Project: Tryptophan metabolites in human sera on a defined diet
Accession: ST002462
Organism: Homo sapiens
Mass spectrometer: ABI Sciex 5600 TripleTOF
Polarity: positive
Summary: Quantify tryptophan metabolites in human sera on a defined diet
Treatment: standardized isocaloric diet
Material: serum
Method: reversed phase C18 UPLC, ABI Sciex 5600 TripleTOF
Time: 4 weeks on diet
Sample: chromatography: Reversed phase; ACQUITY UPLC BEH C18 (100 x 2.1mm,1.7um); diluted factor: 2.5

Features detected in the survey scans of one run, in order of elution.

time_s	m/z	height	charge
1053	185.172	1.7e2	-
1053	149.146	1.7e2	-
1053	352.215	1.6e2	-
1053	157.137	1.5e2	-
1053	463.386	1.5e2	-
1053	189.181	1.5e2	-
1053	277.243	1.5e2	-
1053	431.397	1.1e2	-
1053	239.259	1.1e2	-
1053	143.119	9.6e1	-
1053	213.205	9.4e1	-
1053	293.208	9.3e1	-
1053	161.147	6.1e1	-
1053	450.346	5.8e1	-
1053	394.383	5.4e1	-
1056	394.336	6.6e2	-
1056	435.397	1.4e2	-
1056	393.375	1.0e2	-
1056	457.407	8.6e1	-
1058	436.395	1.8e2	-
1058	413.830	1.4e2	-
1058	297.274	1.1e2	-
1058	417.343	1.0e2	-
1058	197.173	9.9e1	-
1058	355.331	9.4e1	-
1058	453.414	8.6e1	-
1058	448.439	6.7e1	-
1060	433.381	6.1e2	1
1060	442.352	1.7e2	-
1060	416.325	1.6e2	-
1060	250.204	1.4e2	-
1060	321.277	1.1e2	-
1060	319.227	9.8e1	-
1060	415.401	7.1e1	-
1060	336.163	5.6e1	-
1063	313.307	5.2e2	-
1063	365.303	9.3e1	-
1063	349.324	7.0e1	-
1063	185.135	6.7e1	-
1063	187.079	6.0e1	-
1063	123.092	5.0e1	-
1063	158.977	4.8e1	-
1063	293.168	4.8e1	-
1065	331.320	3.5e2	-
1065	464.396	9.7e1	-
1067	67.033	6.9e2	-
1067	52.021	4.5e2	-
1067	229.166	9.3e1	-
1067	226.241	9.2e1	-
1067	92.043	8.1e1	-
1067	485.375	7.9e1	-
1067	199.113	7.6e1	-
1067	164.159	7.2e1	-
1067	213.167	6.4e1	-
1070	487.397	1.6e2	-
1070	443.383	1.4e2	-
1070	420.368	1.1e2	-
1070	417.380	5.7e1	-
1072	376.360	9.3e2	1
1072	354.376	9.2e2	-
1072	229.238	1.6e2	-
1072	212.223	1.3e2	-
1072	427.297	1.3e2	-
1072	273.195	8.6e1	-
1072	372.315	7.2e1	-
1072	457.418	6.9e1	-
1072	301.174	5.0e1	-
1074	304.294	5.8e2	-
1074	247.268	4.4e2	1
1074	270.307	3.8e2	-
1074	467.421	3.5e2	-
1074	453.408	1.7e2	1
1074	431.399	1.5e2	-
1074	386.375	1.4e2	-
1074	391.824	1.4e2	-
1074	358.340	1.4e2	-
1074	451.428	1.3e2	-
1074	393.257	1.3e2	-
1074	370.358	9.4e1	-
1074	469.410	9.0e1	-
1074	240.259	5.1e1	-
1076	55.044	4.0e2	-
1076	451.479	2.4e2	-
1076	403.363	9.8e1	-
1076	51.013	7.6e1	-
1079	349.249	4.0e2	-
1079	269.255	3.6e2	-
1079	235.192	2.8e2	-
1079	447.396	2.1e2	-
1079	493.444	1.9e2	-
1079	366.377	1.7e2	-
1079	364.395	1.6e2	-
1079	461.379	1.6e2	-
1079	207.159	1.5e2	-
1079	363.343	1.3e2	-
1079	151.161	9.6e1	-
1079	477.450	8.6e1	-
1079	326.412	7.1e1	-
1081	221.176	4.2e2	-
1081	336.362	2.7e2	-
1081	371.210	2.7e2	-
1081	361.209	1.9e2	-
1081	368.670	1.8e2	-
1081	487.458	1.8e2	-
1081	368.173	1.5e2	-
1081	167.122	1.4e2	-
1081	181.140	7.4e1	-
1081	123.126	5.9e1	-
1081	257.199	5.8e1	-
1081	163.126	5.1e1	-
1083	429.365	1.5e2	-
1083	299.292	8.4e1	-
1083	478.451	5.3e1	-
1086	212.186	2.7e2	-
1086	341.211	7.8e1	-
1086	370.351	7.5e1	-
1086	94.072	7.2e1	-
1086	193.142	6.2e1	-
1086	242.309	5.2e1	-
1088	214.201	8.2e2	-
1088	264.296	7.7e2	-
1088	353.338	7.2e2	2
1088	394.337	6.0e2	-
1088	445.381	4.5e2	-
1088	491.431	4.2e2	1
1088	427.293	3.4e2	-
1088	400.316	2.7e2	-
1088	261.173	2.7e2	-
1088	473.415	2.5e2	-
1088	421.381	2.1e2	-
1088	400.812	2.0e2	-
1088	430.429	2.0e2	-
1088	352.833	1.8e2	-
1088	339.218	1.8e2	-
1088	355.326	1.7e2	-
1088	372.360	1.7e2	-
1088	395.374	1.6e2	-
1088	439.387	1.5e2	-
1088	432.439	1.4e2	-
1088	364.321	1.4e2	-
1088	479.386	1.3e2	-
1088	195.157	1.2e2	-
1088	448.398	1.2e2	-
1088	405.377	1.0e2	-
1088	466.406	1.0e2	-
1088	407.355	8.2e1	-
1088	335.306	7.5e1	-
1088	482.420	7.2e1	-
1088	341.339	6.7e1	-
1088	406.385	6.6e1	-
1088	275.195	5.7e1	-
1090	457.403	3.6e2	-
1090	394.374	1.8e2	-
1090	315.214	6.3e1	-
1093	496.475	1.9e2	-
1093	479.448	1.7e2	-
1093	465.403	1.7e2	-
1095	308.327	3.1e2	-
1095	342.239	3.0e2	2
1095	401.314	1.2e2	-
1095	373.311	9.0e1	-
1095	143.972	8.4e1	-
1095	342.815	6.6e1	-
1097	371.307	1.1e3	2
1097	380.294	3.2e2	2
1097	381.294	2.6e2	-
1097	391.377	2.1e2	-
1097	430.356	1.9e2	-
1097	381.415	1.8e2	-
1097	349.222	1.7e2	-
1097	413.372	1.7e2	-
1097	488.416	1.1e2	-
1097	351.340	1.1e2	-
1097	363.319	1.0e2	2
1097	384.337	9.9e1	-
1097	386.384	9.4e1	-
1097	351.289	8.2e1	-
1097	349.330	8.1e1	-
1097	326.415	5.6e1	-
1099	398.305	5.4e1	-
1102	405.323	8.5e1	-
1102	429.343	8.2e1	-
1102	363.344	7.2e1	-
1102	357.189	6.4e1	-
1102	257.277	5.2e1	-
1104	386.390	1.9e2	-
1104	185.095	1.8e2	-
1104	372.311	1.7e2	-
1104	91.061	1.7e2	-
1104	431.361	7.1e1	-
1104	234.114	5.8e1	-
1106	339.327	9.7e2	1
1106	211.190	8.7e2	-
1106	225.208	8.6e2	-
1106	179.160	8.4e2	-
1106	197.173	8.2e2	1
1106	193.178	8.0e2	-
1106	207.195	7.3e2	-
1106	325.247	7.2e2	-
1106	303.261	7.2e2	-
1106	185.171	6.7e2	-
1106	125.143	6.3e2	-
1106	111.126	6.2e2	-
1106	199.189	6.0e2	-
1106	183.156	5.9e2	-
1106	165.143	5.6e2	-
1106	344.828	5.5e2	-
1106	97.108	5.1e2	-
1106	171.154	5.0e2	-
1106	139.160	4.8e2	-
1106	181.176	4.3e2	-
1106	175.164	4.2e2	-
1106	169.138	4.2e2	-
1106	189.182	4.1e2	-
1106	221.248	4.0e2	-
1106	447.388	3.8e2	-
1106	153.178	3.7e2	-
1106	157.136	3.7e2	-
1106	161.147	3.7e2	-
1106	379.325	3.6e2	-
1106	319.230	3.4e2	-
1106	352.330	3.3e2	-
1106	371.860	3.3e2	-
1106	163.163	3.2e2	-
1106	366.414	3.2e2	-
1106	143.119	2.9e2	-
1106	149.145	2.8e2	-
1106	151.126	2.7e2	-
1106	153.141	2.6e2	-
1106	135.127	2.6e2	-
1106	95.093	2.5e2	-
1106	133.112	2.3e2	-
1106	109.110	2.3e2	-
1106	226.205	2.3e2	-
1106	279.261	2.2e2	-
1106	315.288	2.1e2	2
1106	121.111	2.1e2	-
1106	334.197	2.0e2	-
1106	221.212	2.0e2	-
1106	305.277	1.7e2	-
1106	279.122	1.7e2	-
1106	81.075	1.6e2	-
1106	469.424	1.6e2	-
1106	123.127	1.6e2	-
1106	283.206	1.5e2	-
1106	338.203	1.5e2	-
1106	341.127	1.4e2	-
1106	167.195	1.4e2	-
1106	125.105	1.3e2	-
1106	137.145	1.2e2	-
1106	197.210	1.2e2	-
1106	365.343	1.2e2	-
1106	215.147	1.0e2	-
1106	368.379	9.9e1	-
1106	340.202	9.5e1	-
1106	280.263	9.2e1	-
1106	220.204	9.2e1	-
1106	381.794	8.1e1	-
1106	111.089	7.9e1	-
1106	153.106	5.1e1	-
1106	85.107	5.1e1	-
1109	337.205	9.6e2	-
1109	167.158	3.4e2	-
1109	147.130	2.3e2	-
1109	139.124	2.0e2	-
1109	342.820	1.8e2	-
1109	155.121	1.7e2	-
1109	415.320	1.5e2	-
1109	393.249	1.5e2	-
1109	308.279	1.4e2	-
1109	203.200	1.4e2	-
1109	397.800	6.1e1	-
1109	178.176	5.8e1	-
1111	445.380	1.7e2	-
1111	420.365	1.2e2	-
1111	239.262	9.2e1	-
1111	255.223	9.0e1	-
1111	417.418	8.1e1	-
1111	354.342	7.0e1	-
1111	224.194	5.1e1	-
1113	485.380	9.2e1	-
1113	193.141	6.2e1	-
1113	281.170	4.8e1	-
1116	282.308	4.6e2	-
1116	367.376	2.4e2	-
1116	412.314	1.3e2	-
1116	283.315	1.1e2	-
1118	405.329	8.7e1	-
1118	384.335	7.5e1	-
1118	309.237	6.0e1	-
1120	489.412	3.1e2	1
1120	467.426	2.5e2	-
1120	463.392	2.0e2	-
1120	457.404	1.2e2	-
1122	403.368	9.6e1	-
1122	275.193	7.6e1	-
1122	277.171	4.9e1	-
1122	197.137	4.7e1	-
1125	429.421	6.2e2	-
1125	108.089	3.7e2	-
1125	421.380	2.1e2	-
1125	449.414	1.9e2	-
1125	393.337	1.8e2	-
1125	297.274	1.7e2	-
1125	339.220	1.7e2	-
1125	433.415	1.5e2	-
1125	473.409	1.5e2	-
1125	417.345	1.4e2	-
1125	341.130	1.4e2	-
1125	167.086	1.4e2	-
1125	445.420	1.1e2	-
1125	308.328	1.1e2	-
1125	443.384	1.0e2	-
1125	300.179	9.9e1	-
1125	396.379	9.7e1	-
1125	199.114	8.5e1	-
1125	371.146	7.1e1	-
1125	242.311	6.7e1	-
1127	371.359	5.6e2	-
1127	442.353	8.4e1	-
1127	356.835	7.8e1	-
1127	251.151	7.5e1	-
1127	225.209	7.2e1	-
1127	370.354	6.9e1	-
1127	185.133	6.4e1	-
1127	327.115	5.1e1	-
1129	478.385	4.1e2	1
1129	319.230	2.1e2	-
1129	358.346	2.0e2	-
1129	337.202	1.9e2	-
1129	378.368	1.8e2	-
1129	404.834	1.6e2	-
1129	283.207	1.1e2	-
1129	389.299	1.0e2	-
1129	241.277	1.0e2	-
1129	340.220	8.9e1	-
1129	448.407	8.1e1	-
1129	426.366	6.9e1	-
1129	251.225	4.6e1	-
1132	256.254	4.2e2	-
1132	254.238	4.0e2	-
1132	80.055	3.4e2	-
1132	136.124	2.0e2	-
1132	150.141	1.9e2	-
1132	385.880	1.5e2	-
1132	401.809	1.2e2	-
1132	405.420	1.1e2	-
1132	165.107	1.1e2	-
1132	420.369	1.0e2	-
1132	350.332	9.4e1	-
1132	270.309	7.7e1	-
1132	475.432	6.0e1	-
1132	102.136	5.4e1	-
1132	109.092	5.3e1	-
1134	124.097	4.5e2	-
1134	341.218	3.8e2	-
1134	391.823	3.6e2	-
1134	413.829	3.4e2	-
1134	398.888	3.2e2	-
1134	223.192	3.1e2	-
1134	385.325	3.1e2	-
1134	400.316	3.0e2	-
1134	237.208	2.8e2	-
1134	397.800	2.5e2	-
1134	398.807	2.3e2	-
1134	300.175	1.7e2	-
1134	395.433	1.7e2	-
1134	386.802	1.6e2	2
1134	295.180	1.6e2	-
1134	407.391	1.3e2	-
1134	402.313	1.3e2	-
1134	311.180	1.2e2	-
1134	84.003	9.9e1	-
1136	487.401	1.2e2	-
1136	416.828	1.0e2	-
1136	277.245	8.5e1	-
1136	315.209	8.3e1	-
1136	321.244	7.5e1	-
1136	336.166	6.4e1	-
1136	110.017	5.7e1	-
1136	283.289	5.1e1	-
1141	299.291	9.1e1	-
1141	361.350	7.8e1	-
1141	240.221	4.2e1	-
1143	368.356	6.1e2	-
1143	430.426	2.8e2	-
1143	261.177	1.4e2	-
1143	436.389	1.2e2	-
1143	299.328	1.1e2	-
1143	206.173	9.8e1	-
1143	405.415	9.1e1	-
1143	385.800	7.2e1	-
1145	406.339	8.8e2	1
1145	175.165	7.0e2	1
1145	163.163	5.7e2	-
1145	192.168	4.1e2	-
1145	222.203	4.1e2	-
1145	181.175	3.5e2	-
1145	95.093	3.5e2	-
1145	214.201	2.5e2	-
